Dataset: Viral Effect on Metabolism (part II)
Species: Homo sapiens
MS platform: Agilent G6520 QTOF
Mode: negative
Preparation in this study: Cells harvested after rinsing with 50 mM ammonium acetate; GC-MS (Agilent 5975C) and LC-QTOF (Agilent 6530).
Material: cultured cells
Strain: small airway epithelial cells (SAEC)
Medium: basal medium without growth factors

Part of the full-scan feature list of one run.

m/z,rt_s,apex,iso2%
230.988,9,2.4e3,-
174.959,9,1.4e3,-
223.018,13,9.9e2,-
334.144,13,9.6e2,-
230.991,19,2.8e3,-
344.985,20,1.2e3,-
291.100,21,1.3e3,-
312.986,22,1.1e3,-
286.913,22,1.1e3,-
271.021,23,1.4e3,-
165.024,28,1.1e3,-
383.119,30,1.1e3,-
275.103,32,1.6e3,-
230.988,34,2.9e3,-
237.088,36,1.1e3,-
248.051,39,1.6e3,-
307.011,40,1.8e3,-
257.044,41,1.2e3,-
334.139,41,9.8e2,-
174.956,42,1.5e3,-
344.986,42,1.3e3,-
271.013,43,1.4e3,-
345.086,43,1.3e3,-
212.071,44,1.1e3,-
291.101,45,1.6e3,-
416.267,45,1.1e3,-
287.098,46,1.2e3,-
194.987,47,1.2e3,-
316.059,49,1.1e3,-
134.972,49,9.8e2,-
220.065,50,1.5e3,-
265.031,50,9.7e2,-
248.052,52,1.9e3,-
237.092,52,1.4e3,-
286.910,52,1.0e3,-
265.026,54,1.3e3,-
156.950,55,1.2e3,-
352.855,56,1.3e3,-
165.021,58,1.3e3,-
263.099,58,1.1e3,-
448.260,58,9.8e2,-
234.048,59,1.4e3,-
340.035,62,9.7e2,-
287.102,64,1.1e3,-
235.041,64,9.6e2,-
258.921,65,1.2e3,-
327.017,66,1.9e3,-
248.056,66,1.5e3,-
352.037,67,1.2e3,-
448.261,69,1.2e3,-
287.098,69,1.1e3,-
217.004,69,9.9e2,-
165.023,70,1.0e3,-
194.938,71,1.3e3,-
263.103,71,1.1e3,-
311.168,72,2.0e3,-
365.264,73,1.4e3,-
414.252,73,1.2e3,-
347.017,74,1.1e3,-
235.000,74,9.8e2,-
307.013,75,1.7e3,-
369.102,75,1.0e3,-
194.056,76,1.4e3,-
263.044,78,2.3e3,-
234.048,78,1.5e3,-
174.958,78,1.2e3,-
265.149,79,1.7e3,-
174.953,79,1.3e3,-
194.986,79,1.2e3,-
345.089,80,1.6e3,-
165.022,82,1.1e3,-
269.246,83,1.2e3,-
257.047,83,1.0e3,-
341.029,84,1.3e3,-
210.925,84,1.1e3,-
276.048,86,1.2e3,-
289.074,88,1.1e3,-
344.986,89,1.3e3,-
327.012,90,1.6e3,-
352.034,90,1.0e3,-
265.028,93,1.4e3,-
286.045,93,1.0e3,-
116.998,94,1.2e3,-
196.997,94,9.7e2,-
380.975,95,1.8e3,-
261.056,96,1.8e3,-
258.921,96,1.0e3,-
248.053,97,1.7e3,-
271.016,97,1.5e3,-
311.169,97,1.3e3,-
570.467,99,1.4e3,-
354.852,99,1.1e3,-
341.026,99,9.9e2,-
596.524,100,1.8e3,-
242.175,100,1.6e3,-
336.325,100,1.4e3,-
194.936,100,1.2e3,-
344.981,100,1.2e3,-
347.012,100,1.1e3,-
538.519,101,1.4e3,-
343.171,101,1.2e3,-
534.487,101,1.1e3,-
388.813,101,1.0e3,-
386.817,102,1.1e3,-
239.060,103,2.9e3,-
842.587,103,1.9e3,-
389.325,104,1.9e3,-
697.473,104,1.5e3,-
815.558,104,1.0e3,-
781.475,105,2.9e3,-
211.067,105,1.9e3,-
756.544,105,1.2e3,-
906.580,105,1.0e3,-
409.199,105,9.7e2,-
489.296,106,3.0e3,-
779.563,106,2.7e3,-
474.263,106,2.4e3,-
463.284,106,2.3e3,-
564.342,106,2.1e3,-
462.279,106,2.1e3,-
773.468,106,2.0e3,-
590.349,106,1.9e3,-
318.148,106,1.9e3,-
565.331,106,1.8e3,-
621.353,106,1.7e3,-
623.372,106,1.7e3,-
633.390,106,1.6e3,-
775.432,106,1.5e3,-
132.996,106,1.5e3,-
430.250,106,1.5e3,-
624.393,106,1.4e3,-
651.379,106,1.3e3,-
603.347,106,1.3e3,-
780.027,106,1.2e3,-
826.516,106,1.2e3,-
799.489,106,1.2e3,-
397.136,106,1.1e3,-
645.348,106,1.0e3,-
738.503,107,2.8e3,-
780.569,107,2.6e3,-
417.265,107,2.6e3,-
470.254,107,2.5e3,-
418.251,107,2.5e3,-
334.145,107,2.5e3,-
503.280,107,2.2e3,-
759.564,107,2.1e3,-
698.546,107,2.1e3,-
365.110,107,2.1e3,-
515.289,107,2.1e3,-
661.372,107,2.1e3,-
592.335,107,2.0e3,-
599.375,107,1.9e3,-
377.190,107,1.9e3,-
262.076,107,1.9e3,-
460.291,107,1.9e3,-
488.276,107,1.8e3,-
486.252,107,1.7e3,-
361.191,107,1.7e3,-
665.358,107,1.6e3,-
662.371,107,1.6e3,-
617.360,107,1.5e3,-
647.365,107,1.4e3,-
574.309,107,1.4e3,-
739.491,107,1.4e3,-
495.280,107,1.4e3,-
511.303,107,1.3e3,-
589.362,107,1.3e3,-
383.122,107,1.3e3,-
499.288,107,1.3e3,-
798.503,107,1.2e3,-
669.430,107,1.2e3,-
428.265,107,1.2e3,-
539.311,107,1.2e3,-
519.294,107,1.2e3,-
584.346,107,1.1e3,-
429.255,107,1.1e3,-
464.274,107,1.1e3,-
478.274,107,1.1e3,-
620.327,107,1.1e3,-
496.274,107,1.1e3,-
695.433,107,1.1e3,-
811.433,107,1.0e3,-
286.050,107,1.0e3,-
456.256,107,1.0e3,-
932.601,107,9.8e2,-
906.588,107,9.8e2,-
449.289,108,3.0e3,-
591.336,108,2.9e3,-
502.256,108,2.8e3,-
735.533,108,2.6e3,-
663.357,108,2.5e3,-
616.466,108,2.5e3,-
635.360,108,2.4e3,-
220.065,108,2.3e3,-
391.238,108,2.1e3,-
556.321,108,2.1e3,-
345.089,108,2.0e3,-
404.234,108,2.0e3,-
472.253,108,2.0e3,-
625.389,108,1.8e3,-
